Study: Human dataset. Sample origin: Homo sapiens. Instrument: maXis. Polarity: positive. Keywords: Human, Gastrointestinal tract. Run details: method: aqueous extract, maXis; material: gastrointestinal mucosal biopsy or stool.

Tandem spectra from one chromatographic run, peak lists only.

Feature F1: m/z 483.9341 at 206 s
msms <- data.frame(mz = c(110.0720, 129.1019, 143.1145, 156.0760, 171.1122, 171.1494, 176.1205, 183.1127, 186.0872, 199.1386, 209.1010, 228.1315, 266.1579, 319.1395, 447.2380, 477.2587, 481.2589, 482.2627),
  rel_int = c(28, 16, 6, 17, 8, 25, 7, 8, 10, 7, 8, 14, 12, 11, 7, 6, 100, 34))

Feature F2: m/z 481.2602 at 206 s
msms <- data.frame(mz = c(110.0704, 129.1022, 148.0896, 156.0770, 157.0993, 167.0851, 171.1486, 176.1163, 186.0865, 186.1167, 217.0818, 228.1306, 266.1586, 270.1862, 368.1511, 429.2248, 430.2287, 481.2599),
  rel_int = c(10, 6, 3, 6, 4, 3, 6, 3, 5, 3, 3, 4, 5, 3, 3, 2, 3, 100))

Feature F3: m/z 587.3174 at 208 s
msms <- data.frame(mz = c(110.0705, 113.0719, 120.0773, 129.1026, 136.0756, 147.1101, 156.0113, 161.0735, 185.1647, 209.0942, 217.0782, 226.1551, 244.1668, 260.1994, 272.1219, 307.0013, 490.2327, 558.0165),
  rel_int = c(22, 19, 20, 52, 63, 19, 16, 30, 56, 28, 26, 16, 28, 24, 33, 100, 18, 26))

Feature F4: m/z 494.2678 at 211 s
msms <- data.frame(mz = c(102.0555, 120.0784, 129.1023, 130.1055, 147.1140, 154.0482, 157.0604, 171.1123, 189.0870, 196.1055, 197.1635, 199.0691, 226.1551, 244.1650, 290.0978, 358.9837, 370.1691, 414.2332),
  rel_int = c(17, 15, 55, 17, 18, 14, 17, 13, 22, 13, 17, 17, 19, 100, 20, 16, 30, 29))

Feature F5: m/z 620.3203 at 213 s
msms <- data.frame(mz = c(269.9373, 289.9445, 291.9395, 309.9522, 331.9557, 333.9517, 351.9617, 393.9720, 413.9789, 415.9735, 455.9880, 457.9830, 475.9948, 477.9906, 478.9891, 540.0076, 541.0117, 558.0174),
  rel_int = c(7, 8, 5, 4, 11, 7, 12, 27, 12, 16, 19, 7, 25, 40, 5, 100, 9, 36))

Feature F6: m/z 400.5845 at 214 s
msms <- data.frame(mz = c(106.0555, 115.9607, 120.0811, 129.1038, 143.1201, 147.1148, 155.1198, 156.0140, 157.0974, 171.1153, 173.1283, 182.1287, 225.1313, 228.1334, 242.1843, 285.0200, 358.9815, 393.9774),
  rel_int = c(44, 55, 29, 50, 79, 34, 42, 50, 23, 27, 100, 28, 23, 22, 27, 30, 29, 32))

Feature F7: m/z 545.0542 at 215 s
msms <- data.frame(mz = c(101.0718, 110.0717, 129.1022, 147.1149, 157.1319, 175.1193, 209.0982, 215.1383, 227.1038, 257.1195, 275.1303, 286.1461, 356.1877, 357.1795, 372.2314, 408.7180, 417.2279, 440.2410),
  rel_int = c(30, 35, 100, 40, 39, 30, 36, 31, 30, 31, 33, 33, 34, 29, 31, 32, 33, 37))

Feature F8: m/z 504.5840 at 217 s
msms <- data.frame(mz = c(101.0704, 110.0707, 129.1020, 130.1065, 139.0850, 159.0912, 173.1259, 181.0588, 184.1071, 199.0668, 201.1267, 209.1387, 212.1014, 342.1504, 452.2147, 467.1851, 483.7905, 493.2077),
  rel_int = c(23, 57, 100, 33, 25, 25, 26, 28, 38, 24, 25, 48, 39, 23, 31, 41, 24, 23))

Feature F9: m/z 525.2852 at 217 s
msms <- data.frame(mz = c(110.0725, 115.0872, 116.0885, 129.1013, 136.0743, 143.1194, 175.1204, 195.1142, 200.1367, 201.0862, 226.1171, 240.1281, 241.0830, 258.1460, 369.1803, 456.2047, 481.2407, 525.2861),
  rel_int = c(6, 6, 6, 28, 6, 6, 7, 5, 5, 7, 8, 12, 11, 6, 6, 8, 5, 100))

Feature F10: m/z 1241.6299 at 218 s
msms <- data.frame(mz = c(129.1024, 130.1036, 183.1513, 209.0904, 217.0813, 226.1176, 240.1326, 244.1282, 245.1351, 313.1887, 344.1370, 355.1609, 373.1725, 491.2046, 585.2458, 619.3025, 1236.8588, 1241.6288),
  rel_int = c(100, 10, 9, 9, 9, 29, 8, 22, 8, 10, 8, 15, 21, 11, 8, 12, 8, 68))

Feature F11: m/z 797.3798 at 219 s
msms <- data.frame(mz = c(129.1023, 131.1175, 175.1171, 183.1491, 200.1036, 201.0869, 208.1032, 225.1224, 226.1203, 242.1486, 243.1511, 268.1676, 303.1776, 313.1829, 316.1165, 329.1516, 339.1995, 631.3148),
  rel_int = c(57, 39, 12, 25, 13, 12, 18, 26, 14, 100, 16, 12, 18, 20, 11, 11, 20, 21))

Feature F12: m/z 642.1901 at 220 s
msms <- data.frame(mz = c(129.1022, 130.1036, 183.1489, 185.0916, 187.1427, 209.0961, 213.0859, 215.1381, 216.1344, 226.1179, 240.1327, 244.1301, 258.1436, 344.1235, 442.2283, 585.2474, 594.8069, 595.3083),
  rel_int = c(100, 8, 12, 13, 9, 8, 23, 13, 15, 18, 15, 16, 9, 13, 8, 10, 11, 9))

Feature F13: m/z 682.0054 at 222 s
msms <- data.frame(mz = c(110.0719, 115.0870, 129.0662, 129.1013, 159.0910, 160.0933, 173.1265, 175.1168, 197.0679, 198.0877, 205.1009, 214.1194, 226.1183, 230.1254, 238.1249, 244.1286, 266.1232, 570.3454),
  rel_int = c(24, 24, 18, 50, 100, 19, 28, 27, 17, 17, 18, 17, 18, 32, 17, 19, 25, 17))

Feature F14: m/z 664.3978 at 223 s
msms <- data.frame(mz = c(120.0837, 129.1026, 136.0587, 172.1053, 173.1289, 185.0858, 195.1141, 212.1032, 215.1378, 229.1345, 256.1689, 294.1371, 432.2428, 540.0069, 575.2692, 602.0154, 622.0262, 623.0270),
  rel_int = c(15, 44, 14, 14, 12, 14, 15, 17, 13, 13, 14, 16, 13, 13, 12, 14, 100, 22))

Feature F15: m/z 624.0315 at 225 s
msms <- data.frame(mz = c(289.9427, 331.9525, 351.9594, 393.9691, 413.9751, 415.9719, 455.9855, 475.9922, 477.9879, 540.0045, 541.0064, 558.0143, 622.0287, 624.0311),
  rel_int = c(1, 2, 1, 3, 2, 2, 2, 2, 4, 11, 2, 4, 100, 2))

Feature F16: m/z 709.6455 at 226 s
msms <- data.frame(mz = c(102.0544, 106.0480, 110.0719, 129.1012, 130.0487, 159.0777, 183.1478, 198.1237, 200.1006, 202.1160, 209.0911, 212.0989, 213.0855, 226.1192, 240.1337, 244.1300, 415.1633, 544.2028),
  rel_int = c(12, 19, 11, 100, 12, 11, 14, 20, 11, 11, 11, 11, 13, 20, 20, 21, 14, 14))

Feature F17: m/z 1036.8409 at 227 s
msms <- data.frame(mz = c(133.0602, 143.1178, 187.0699, 201.0845, 215.1005, 227.0662, 244.0912, 245.0748, 286.1060, 288.1192, 316.1127, 317.1195, 357.1752, 387.1509, 388.1501, 485.2996, 486.2185, 601.2426),
  rel_int = c(10, 7, 9, 7, 7, 22, 11, 20, 8, 18, 100, 20, 8, 56, 18, 7, 16, 8))

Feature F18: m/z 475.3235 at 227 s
msms <- data.frame(mz = c(110.0718, 113.1088, 115.0845, 129.0985, 130.0495, 136.0709, 159.0937, 169.0978, 185.0858, 187.1023, 201.1221, 205.0181, 213.0848, 276.1538, 413.6764, 421.2100, 452.0662, 475.3240),
  rel_int = c(16, 10, 9, 13, 9, 10, 12, 10, 12, 21, 33, 10, 11, 10, 11, 10, 10, 100))

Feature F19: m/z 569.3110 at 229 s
msms <- data.frame(mz = c(102.0544, 110.0712, 120.0820, 129.1025, 130.0983, 136.0765, 155.0808, 159.0899, 187.1129, 199.0717, 199.1060, 226.1158, 229.1157, 237.1382, 240.1309, 267.1147, 311.2123, 569.3115),
  rel_int = c(8, 10, 14, 12, 10, 12, 6, 9, 8, 7, 8, 9, 7, 6, 9, 7, 6, 100))

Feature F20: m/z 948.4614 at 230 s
msms <- data.frame(mz = c(129.1020, 133.0606, 143.1168, 187.0706, 227.0658, 245.0755, 258.1108, 288.1186, 301.1493, 316.1131, 317.1149, 369.1409, 387.1491, 388.1518, 486.2178, 520.1861, 700.3317, 948.4671),
  rel_int = c(5, 5, 6, 8, 35, 24, 5, 19, 17, 100, 18, 4, 61, 13, 12, 4, 5, 5))

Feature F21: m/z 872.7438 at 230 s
msms <- data.frame(mz = c(102.0584, 129.1028, 131.1174, 155.0819, 157.0927, 174.0556, 181.0950, 195.0765, 209.0913, 227.1047, 244.1319, 316.1121, 339.2026, 450.2336, 476.2535, 521.2664, 631.3141, 859.4287),
  rel_int = c(38, 100, 31, 46, 42, 44, 39, 40, 49, 33, 38, 55, 78, 55, 32, 46, 47, 37))

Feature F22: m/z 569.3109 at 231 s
msms <- data.frame(mz = c(110.0713, 129.1004, 131.1194, 155.0795, 183.1136, 185.1641, 199.1485, 199.1757, 201.0868, 201.1103, 212.1020, 226.1528, 227.0970, 235.1033, 252.1346, 480.1072, 495.2224, 569.3100),
  rel_int = c(24, 68, 24, 26, 22, 24, 20, 23, 27, 27, 21, 22, 24, 22, 21, 20, 22, 100))

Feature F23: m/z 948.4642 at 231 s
msms <- data.frame(mz = c(129.1021, 143.1175, 169.0979, 199.0719, 217.0820, 227.0656, 245.0760, 258.1073, 286.1012, 288.1174, 298.0997, 301.1489, 316.1131, 317.1165, 387.1498, 388.1524, 486.2204, 814.3771),
  rel_int = c(13, 5, 5, 5, 7, 34, 20, 9, 6, 16, 5, 13, 100, 18, 55, 12, 7, 5))

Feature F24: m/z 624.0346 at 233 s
msms <- data.frame(mz = c(331.9543, 351.9604, 393.9707, 413.9754, 415.9724, 455.9874, 475.9924, 477.9878, 540.0055, 541.0081, 558.0151, 622.0305, 624.0335),
  rel_int = c(1, 1, 2, 2, 2, 3, 3, 5, 11, 2, 4, 100, 2))

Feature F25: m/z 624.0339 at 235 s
msms <- data.frame(mz = c(331.9534, 351.9587, 393.9702, 413.9748, 415.9722, 455.9850, 475.9925, 477.9892, 540.0058, 541.0065, 558.0150, 622.0305, 624.0323),
  rel_int = c(2, 1, 3, 2, 1, 2, 3, 4, 12, 1, 4, 100, 3))

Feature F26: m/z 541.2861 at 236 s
msms <- data.frame(mz = c(102.0543, 110.0716, 129.1029, 136.0758, 141.1029, 156.0766, 159.0881, 169.0953, 175.1178, 181.0993, 199.1075, 201.1210, 203.1057, 211.1437, 221.1306, 269.1474, 270.1359, 423.2360),
  rel_int = c(25, 59, 92, 41, 53, 77, 30, 100, 23, 24, 24, 25, 26, 25, 31, 24, 28, 26))

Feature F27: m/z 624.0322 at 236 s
msms <- data.frame(mz = c(331.9519, 351.9593, 393.9680, 413.9744, 415.9716, 455.9849, 475.9917, 477.9887, 540.0041, 541.0079, 558.0146, 622.0289, 624.0319),
  rel_int = c(2, 1, 3, 2, 2, 2, 3, 4, 12, 1, 3, 100, 2))

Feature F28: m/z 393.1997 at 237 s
msms <- data.frame(mz = c(103.0517, 110.0716, 120.0791, 132.0702, 169.1340, 188.0679, 227.1026, 237.1290, 253.0852, 280.9943, 285.1530, 311.1680, 313.9366, 327.1588, 329.1766, 347.2085, 358.2179, 383.1448),
  rel_int = c(26, 65, 100, 20, 22, 30, 21, 21, 24, 25, 21, 22, 29, 46, 25, 29, 29, 21))

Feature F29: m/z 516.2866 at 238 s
msms <- data.frame(mz = c(110.0703, 120.0803, 121.0828, 129.1025, 157.0963, 183.1481, 185.0910, 186.1231, 195.0730, 203.1167, 211.1433, 212.0997, 251.1195, 258.1480, 317.1652, 376.2165, 417.2480, 473.2725),
  rel_int = c(54, 38, 24, 100, 86, 73, 58, 86, 23, 46, 40, 30, 35, 41, 42, 41, 25, 23))

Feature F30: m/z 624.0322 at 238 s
msms <- data.frame(mz = c(331.9518, 351.9582, 393.9698, 413.9758, 415.9714, 455.9861, 475.9919, 477.9878, 540.0050, 541.0068, 558.0140, 622.0288, 624.0300),
  rel_int = c(2, 1, 2, 2, 2, 2, 2, 4, 10, 1, 3, 100, 2))

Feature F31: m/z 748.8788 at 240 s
msms <- data.frame(mz = c(120.0772, 129.1021, 136.0719, 148.0602, 159.0736, 167.0788, 171.1101, 171.1505, 187.0715, 187.1420, 201.1223, 226.1192, 244.1611, 269.1607, 299.1688, 328.2242, 499.2019, 622.0137),
  rel_int = c(29, 100, 19, 22, 20, 17, 24, 21, 17, 39, 15, 19, 15, 23, 15, 26, 18, 16))

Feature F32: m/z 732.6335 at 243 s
msms <- data.frame(mz = c(120.0803, 129.1018, 159.0905, 169.1338, 184.1023, 200.1364, 216.0994, 240.1351, 256.1337, 300.1213, 326.1815, 328.1476, 393.1853, 397.2066, 497.7620, 528.2565, 622.0283, 713.3499),
  rel_int = c(41, 100, 47, 35, 38, 32, 32, 29, 41, 27, 29, 28, 30, 44, 28, 27, 51, 31))

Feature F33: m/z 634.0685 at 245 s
msms <- data.frame(mz = c(110.0709, 120.0794, 129.0675, 129.1017, 130.0631, 141.1011, 143.1216, 170.0607, 173.0919, 185.0926, 201.1232, 202.1199, 205.0986, 215.1356, 243.1322, 413.1745, 600.3224, 632.3171),
  rel_int = c(35, 50, 26, 100, 23, 40, 31, 23, 28, 23, 26, 28, 24, 25, 31, 25, 23, 32))

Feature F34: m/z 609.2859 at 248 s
msms <- data.frame(mz = c(101.0690, 110.0716, 120.0798, 129.1024, 130.0846, 136.0748, 138.0662, 147.1115, 166.0602, 192.1014, 207.1219, 225.0937, 235.1171, 237.1231, 238.1253, 265.1180, 283.1473, 589.3287),
  rel_int = c(14, 42, 15, 27, 19, 19, 13, 18, 19, 24, 14, 13, 27, 100, 14, 41, 14, 15))

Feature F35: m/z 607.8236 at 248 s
msms <- data.frame(mz = c(110.0707, 120.0821, 129.1037, 136.0745, 153.1030, 156.0771, 159.1080, 183.1475, 185.0925, 199.1100, 200.1411, 201.1251, 217.1326, 237.1226, 301.1207, 382.1443, 442.8872, 511.7263),
  rel_int = c(58, 33, 36, 46, 31, 32, 28, 45, 31, 30, 41, 32, 36, 100, 33, 34, 32, 29))

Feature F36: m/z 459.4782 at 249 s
msms <- data.frame(mz = c(110.0718, 120.0804, 129.1023, 130.0864, 136.0751, 147.1126, 166.0596, 174.0900, 192.1001, 207.1235, 225.0964, 235.1176, 237.1226, 238.1244, 257.1392, 282.1205, 285.1331, 400.1585),
  rel_int = c(99, 54, 11, 14, 100, 15, 18, 13, 14, 18, 11, 36, 45, 12, 18, 12, 15, 16))

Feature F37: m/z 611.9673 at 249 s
msms <- data.frame(mz = c(110.0712, 120.0801, 129.1022, 136.0737, 166.0622, 183.1131, 192.1012, 193.0968, 201.1213, 207.1212, 212.1142, 235.1201, 237.1229, 238.1269, 246.1768, 265.1161, 400.1580, 489.7169),
  rel_int = c(36, 37, 11, 21, 16, 10, 12, 10, 10, 9, 11, 28, 100, 10, 10, 22, 12, 11))

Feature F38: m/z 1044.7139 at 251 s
msms <- data.frame(mz = c(102.0534, 146.0632, 174.0558, 199.1080, 203.1065, 213.0848, 231.0984, 258.1071, 303.1025, 356.1435, 386.1352, 387.1339, 404.1484, 439.1757, 515.1784, 533.1907, 971.1133, 1041.1615),
  rel_int = c(41, 37, 61, 39, 38, 58, 58, 36, 74, 59, 93, 44, 55, 40, 100, 66, 36, 37))

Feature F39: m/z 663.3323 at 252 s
msms <- data.frame(mz = c(110.0703, 127.0850, 129.1020, 141.1023, 155.0809, 159.0780, 159.0947, 169.0965, 186.1226, 214.1181, 244.0934, 245.0786, 329.1474, 336.1536, 359.1210, 453.1908, 458.1862, 622.0251),
  rel_int = c(36, 18, 45, 19, 29, 17, 17, 24, 65, 38, 22, 23, 31, 19, 19, 18, 19, 100))

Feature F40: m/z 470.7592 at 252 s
msms <- data.frame(mz = c(120.0809, 121.0820, 129.1020, 130.0856, 147.1109, 171.1113, 181.0957, 199.1063, 201.1219, 207.1117, 230.1467, 233.1634, 234.1680, 235.1049, 248.1579, 282.1433, 349.2072, 446.2598),
  rel_int = c(100, 9, 17, 14, 22, 14, 25, 9, 8, 9, 10, 16, 10, 9, 16, 9, 10, 27))

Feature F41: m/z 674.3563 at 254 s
msms <- data.frame(mz = c(110.0715, 120.0792, 126.0564, 129.1029, 136.0771, 141.1021, 143.1177, 157.0983, 159.1146, 183.1482, 187.1104, 201.1239, 343.1561, 420.1990, 514.7858, 515.2837, 516.2841, 611.3387),
  rel_int = c(62, 53, 33, 38, 35, 45, 41, 31, 37, 35, 32, 56, 34, 32, 100, 95, 32, 33))

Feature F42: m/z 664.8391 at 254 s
msms <- data.frame(mz = c(110.0716, 129.1019, 143.1153, 169.0957, 186.1227, 187.1096, 198.0910, 198.1201, 201.1250, 228.1343, 235.1254, 242.1199, 280.1764, 330.1360, 424.2334, 499.2580, 622.0247, 623.0272),
  rel_int = c(9, 21, 10, 7, 23, 11, 7, 9, 7, 7, 8, 8, 7, 8, 8, 8, 100, 12))

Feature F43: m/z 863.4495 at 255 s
msms <- data.frame(mz = c(129.1010, 173.0921, 173.1287, 183.1499, 199.1042, 201.1226, 202.1250, 211.1435, 243.1080, 272.1597, 273.1640, 325.1873, 342.2165, 355.1945, 373.2065, 374.2115, 453.2476, 552.3132),
  rel_int = c(20, 18, 100, 23, 14, 96, 19, 22, 24, 56, 14, 28, 18, 16, 25, 19, 26, 20))

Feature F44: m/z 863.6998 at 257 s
msms <- data.frame(mz = c(129.1026, 173.0923, 173.1276, 183.1485, 201.1225, 211.1415, 243.1073, 272.1591, 276.1185, 325.1545, 325.1874, 342.1745, 345.2136, 356.1970, 373.2095, 453.2444, 454.2473, 552.3173),
  rel_int = c(22, 15, 100, 22, 74, 20, 35, 41, 18, 13, 33, 17, 15, 16, 32, 18, 14, 22))

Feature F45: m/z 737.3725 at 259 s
msms <- data.frame(mz = c(120.0788, 129.1018, 132.1008, 136.0740, 147.1127, 159.0889, 173.1249, 175.1176, 203.1376, 215.1433, 216.1001, 226.1536, 244.0936, 315.1296, 383.1786, 430.2148, 622.0302, 636.3094),
  rel_int = c(36, 100, 35, 34, 26, 32, 37, 30, 49, 27, 36, 27, 39, 37, 28, 31, 48, 29))

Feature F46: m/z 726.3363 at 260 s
msms <- data.frame(mz = c(115.0852, 129.1008, 130.0492, 158.0914, 183.1495, 187.0738, 197.1290, 197.1655, 200.1382, 201.1242, 212.1037, 215.1430, 226.1146, 244.1241, 268.1691, 313.1453, 650.3730, 726.3408),
  rel_int = c(16, 100, 15, 15, 32, 19, 16, 16, 40, 18, 17, 22, 19, 19, 16, 17, 18, 21))

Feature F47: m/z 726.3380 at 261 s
msms <- data.frame(mz = c(110.0715, 129.1024, 136.0751, 159.0919, 175.1183, 183.1481, 195.1135, 200.1389, 211.1469, 226.1151, 228.1317, 325.1881, 344.1249, 514.9170, 546.9384, 666.3510, 674.3170, 723.3494),
  rel_int = c(39, 100, 29, 30, 46, 46, 48, 86, 26, 29, 25, 29, 23, 23, 24, 25, 41, 24))

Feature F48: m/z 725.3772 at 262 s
msms <- data.frame(mz = c(102.0564, 110.0697, 120.0792, 129.1032, 141.1014, 147.0759, 159.0780, 175.1178, 183.1494, 195.1106, 200.1362, 211.1414, 226.1147, 228.1325, 325.1852, 383.1940, 579.6180, 723.3525),
  rel_int = c(47, 66, 64, 72, 48, 46, 37, 48, 66, 39, 100, 85, 51, 49, 65, 37, 46, 37))

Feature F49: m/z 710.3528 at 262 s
msms <- data.frame(mz = c(120.0806, 129.1023, 131.1183, 183.1506, 185.0928, 195.0812, 211.1454, 215.1390, 225.1244, 226.0799, 229.1241, 231.0961, 242.1497, 244.0908, 249.1087, 314.0951, 326.1766, 489.1913),
  rel_int = c(39, 73, 39, 48, 34, 40, 35, 28, 41, 28, 29, 37, 100, 31, 87, 28, 39, 29))

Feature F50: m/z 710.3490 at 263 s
msms <- data.frame(mz = c(101.0709, 110.0713, 129.1025, 131.0920, 136.0718, 143.0795, 148.0628, 168.0972, 187.1101, 187.1464, 208.0964, 212.0989, 213.0876, 215.1404, 227.0636, 240.0967, 242.1476, 249.1067),
  rel_int = c(31, 39, 100, 32, 34, 40, 47, 30, 39, 69, 38, 34, 43, 31, 41, 38, 85, 81))

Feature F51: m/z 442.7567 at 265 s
msms <- data.frame(mz = c(110.0705, 129.1012, 143.0814, 147.1130, 152.0562, 173.1243, 183.1113, 185.0903, 201.1207, 213.0880, 228.1309, 229.1193, 246.1783, 284.1783, 307.2192, 343.1619, 382.1443, 441.1980),
  rel_int = c(19, 40, 31, 27, 19, 19, 21, 17, 100, 33, 16, 18, 24, 17, 22, 16, 16, 17))

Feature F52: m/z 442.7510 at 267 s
msms <- data.frame(mz = c(110.0710, 129.1008, 143.0803, 147.1103, 152.0523, 173.1281, 183.1105, 185.0883, 191.0811, 200.1382, 201.1201, 202.1211, 213.0832, 226.1511, 229.1157, 283.1714, 382.2353, 441.1980),
  rel_int = c(29, 75, 71, 32, 20, 24, 26, 19, 31, 20, 100, 19, 97, 24, 23, 21, 19, 20))

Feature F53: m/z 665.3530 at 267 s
msms <- data.frame(mz = c(116.0674, 129.1010, 136.0720, 155.0796, 166.0871, 169.1321, 171.1521, 183.1457, 187.1007, 211.1394, 212.1102, 239.1496, 292.1593, 483.3133, 489.2659, 539.9986, 622.0216, 665.3519),
  rel_int = c(10, 72, 11, 20, 10, 10, 11, 11, 10, 10, 10, 9, 10, 10, 10, 18, 100, 19))

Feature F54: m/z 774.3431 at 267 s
msms <- data.frame(mz = c(110.0702, 120.0800, 129.1006, 130.0618, 159.0911, 167.1169, 173.0888, 197.1239, 203.0648, 217.0806, 231.0554, 298.1328, 388.0942, 473.1891, 501.1733, 572.2125, 573.2209, 622.0273),
  rel_int = c(44, 61, 89, 33, 40, 37, 41, 32, 37, 37, 68, 50, 86, 34, 100, 59, 32, 39))

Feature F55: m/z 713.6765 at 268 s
msms <- data.frame(mz = c(110.0701, 120.0795, 129.1011, 147.1134, 185.0890, 201.1186, 207.1097, 213.0843, 217.0769, 226.1521, 235.1042, 246.1747, 249.1194, 277.1154, 284.1208, 346.1322, 364.1467, 471.3221),
  rel_int = c(19, 100, 40, 22, 21, 24, 26, 29, 21, 50, 24, 26, 93, 77, 36, 20, 44, 45))

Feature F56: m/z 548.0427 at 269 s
msms <- data.frame(mz = c(110.0702, 120.0800, 129.1005, 147.1108, 169.0964, 169.1337, 173.1277, 181.1073, 187.1422, 197.1276, 201.1195, 209.0999, 215.1386, 262.1339, 280.1384, 393.2194, 476.2613, 494.2645),
  rel_int = c(58, 100, 66, 35, 92, 36, 50, 48, 84, 38, 50, 51, 50, 46, 42, 47, 40, 34))

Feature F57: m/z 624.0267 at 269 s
msms <- data.frame(mz = c(331.9494, 351.9557, 393.9666, 413.9727, 415.9662, 455.9814, 475.9882, 477.9835, 539.9993, 541.0024, 558.0093, 622.0230, 624.0258),
  rel_int = c(2, 1, 2, 2, 2, 3, 3, 4, 11, 1, 3, 100, 2))

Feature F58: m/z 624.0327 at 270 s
msms <- data.frame(mz = c(289.9416, 331.9534, 351.9582, 393.9687, 413.9767, 415.9707, 455.9842, 475.9926, 477.9888, 540.0049, 541.0083, 558.0163, 622.0297, 624.0327),
  rel_int = c(1, 2, 1, 3, 2, 2, 3, 3, 5, 13, 1, 4, 100, 2))

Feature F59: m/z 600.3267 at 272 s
msms <- data.frame(mz = c(110.0710, 115.0835, 120.0801, 129.1050, 130.1069, 136.0742, 138.1312, 141.1054, 185.1639, 187.1070, 199.1087, 201.1237, 226.1176, 230.1119, 252.1028, 283.1710, 313.2197, 374.2346),
  rel_int = c(63, 29, 58, 100, 42, 28, 30, 47, 50, 57, 27, 45, 42, 31, 35, 30, 29, 33))

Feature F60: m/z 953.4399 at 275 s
msms <- data.frame(mz = c(129.1024, 186.1230, 201.1216, 204.0838, 217.0804, 260.0898, 283.1743, 331.1252, 384.1497, 402.1640, 431.1820, 487.2433, 497.2286, 515.2436, 614.3076, 665.2662, 947.4284, 948.4260),
  rel_int = c(60, 35, 38, 62, 37, 54, 76, 35, 60, 100, 32, 42, 36, 56, 36, 51, 81, 42))
